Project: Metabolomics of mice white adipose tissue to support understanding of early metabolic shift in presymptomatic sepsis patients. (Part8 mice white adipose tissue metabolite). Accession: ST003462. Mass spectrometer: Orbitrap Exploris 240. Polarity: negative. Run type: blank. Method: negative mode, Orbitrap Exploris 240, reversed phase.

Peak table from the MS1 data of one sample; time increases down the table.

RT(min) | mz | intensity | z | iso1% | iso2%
1.38 | 308.864 | 6.8e4 | - | - | -
1.38 | 207.919 | 5.9e4 | - | - | -
1.38 | 145.941 | 5.7e4 | - | - | -
1.38 | 150.983 | 4.7e4 | - | - | -
1.38 | 138.860 | 4.5e4 | - | - | -
1.38 | 346.865 | 4.2e4 | - | - | -
1.38 | 328.828 | 3.9e4 | - | - | -
1.38 | 209.927 | 3.8e4 | - | - | -
1.38 | 159.916 | 3.0e4 | - | - | -
1.38 | 298.835 | 2.8e4 | - | - | -
1.38 | 142.947 | 2.7e4 | - | - | -
1.39 | 257.914 | 8.9e4 | - | - | -
1.39 | 138.907 | 8.9e4 | - | - | -
1.39 | 210.884 | 8.8e4 | - | - | -
1.39 | 315.085 | 7.9e4 | - | - | -
1.39 | 92.920 | 7.0e4 | - | - | -
1.39 | 248.887 | 6.6e4 | - | - | -
1.39 | 339.838 | 6.4e4 | - | - | -
1.39 | 153.900 | 6.1e4 | - | - | -
1.39 | 163.929 | 5.5e4 | - | - | -
1.39 | 238.858 | 5.3e4 | - | - | -
1.39 | 258.916 | 5.0e4 | - | - | -
1.39 | 185.845 | 4.9e4 | - | - | -
1.39 | 246.955 | 4.7e4 | - | - | -
1.39 | 360.082 | 4.3e4 | - | - | -
1.39 | 232.764 | 3.9e4 | - | - | -
1.39 | 297.042 | 3.5e4 | - | - | -
1.39 | 100.905 | 3.2e4 | - | - | -
1.39 | 203.906 | 3.2e4 | - | - | -
1.39 | 185.947 | 3.0e4 | - | - | -
1.39 | 175.942 | 2.9e4 | - | - | -
1.39 | 341.835 | 2.4e4 | - | - | -
1.40 | 164.836 | 1.2e5 | - | - | -
1.40 | 189.858 | 8.4e4 | - | - | -
1.40 | 349.868 | 8.3e4 | - | - | -
1.40 | 159.869 | 7.9e4 | - | - | -
1.40 | 212.882 | 6.7e4 | - | - | -
1.40 | 193.877 | 5.1e4 | - | - | -
1.40 | 210.950 | 4.3e4 | - | - | -
1.40 | 228.960 | 4.2e4 | - | - | -
1.40 | 316.801 | 3.4e4 | - | - | -
1.40 | 174.865 | 3.3e4 | - | - | -
1.40 | 152.978 | 3.3e4 | - | - | -
1.40 | 240.855 | 3.0e4 | - | - | -
1.40 | 94.917 | 2.7e4 | - | - | -
1.40 | 204.897 | 2.6e4 | - | - | -
1.41 | 183.848 | 7.0e4 | - | - | -
1.41 | 197.890 | 6.7e4 | - | - | -
1.41 | 149.887 | 4.0e4 | - | - | -
1.41 | 159.887 | 3.1e4 | - | - | -
1.41 | 342.871 | 2.7e4 | - | - | -
1.41 | 180.879 | 2.6e4 | - | - | -
1.41 | 214.880 | 2.5e4 | - | - | -
1.42 | 254.976 | 8.4e4 | - | - | -
1.42 | 334.838 | 7.4e4 | 1 | 15 | -
1.42 | 229.892 | 7.1e4 | - | - | -
1.42 | 255.934 | 4.3e4 | - | - | -
1.42 | 183.905 | 4.0e4 | - | - | -
1.42 | 273.901 | 3.4e4 | - | - | -
1.42 | 208.970 | 3.2e4 | - | - | -
1.42 | 265.869 | 3.1e4 | - | - | -
1.42 | 136.872 | 2.7e4 | - | - | -
1.43 | 255.840 | 2.6e4 | - | - | -
1.46 | 234.761 | 2.6e4 | - | - | -
1.51 | 343.995 | 6.5e4 | - | - | -
1.51 | 125.036 | 4.5e4 | - | - | -
1.54 | 275.919 | 9.1e4 | - | - | -
1.54 | 103.920 | 4.9e4 | - | - | -
1.54 | 119.907 | 4.9e4 | - | - | -
1.54 | 216.870 | 4.0e4 | - | - | -
1.54 | 203.889 | 3.2e4 | - | - | -
1.54 | 224.921 | 2.8e4 | - | - | -
1.55 | 91.912 | 1.2e5 | - | - | -
1.55 | 159.894 | 1.2e5 | - | - | -
1.55 | 315.864 | 1.0e5 | - | - | -
1.55 | 156.895 | 9.8e4 | - | - | -
1.55 | 190.888 | 8.5e4 | - | - | -
1.55 | 220.909 | 7.2e4 | - | - | -
1.55 | 188.888 | 6.7e4 | - | - | -
1.55 | 240.872 | 5.7e4 | - | - | -
1.55 | 205.936 | 5.6e4 | - | - | -
1.55 | 184.890 | 5.6e4 | - | - | -
1.55 | 171.879 | 4.9e4 | - | - | -
1.55 | 295.882 | 4.5e4 | - | - | -
1.55 | 161.926 | 4.4e4 | - | - | -
1.55 | 93.909 | 4.2e4 | - | - | -
1.55 | 189.889 | 3.7e4 | - | - | -
1.55 | 181.907 | 3.4e4 | - | - | -
1.55 | 191.936 | 3.1e4 | - | - | -
1.55 | 311.852 | 2.7e4 | - | - | -
1.57 | 461.795 | 1.0e5 | 1 | 27 | 97
1.57 | 252.916 | 9.5e4 | - | - | -
1.57 | 161.894 | 9.5e4 | - | - | -
1.57 | 498.785 | 8.2e4 | 1 | 16 | 55
1.57 | 164.895 | 8.1e4 | - | - | -
1.57 | 158.893 | 7.5e4 | - | - | -
1.57 | 187.889 | 5.3e4 | - | - | -
1.57 | 186.888 | 3.5e4 | - | - | -
1.57 | 469.782 | 3.3e4 | - | - | -
1.57 | 336.836 | 3.3e4 | - | - | -
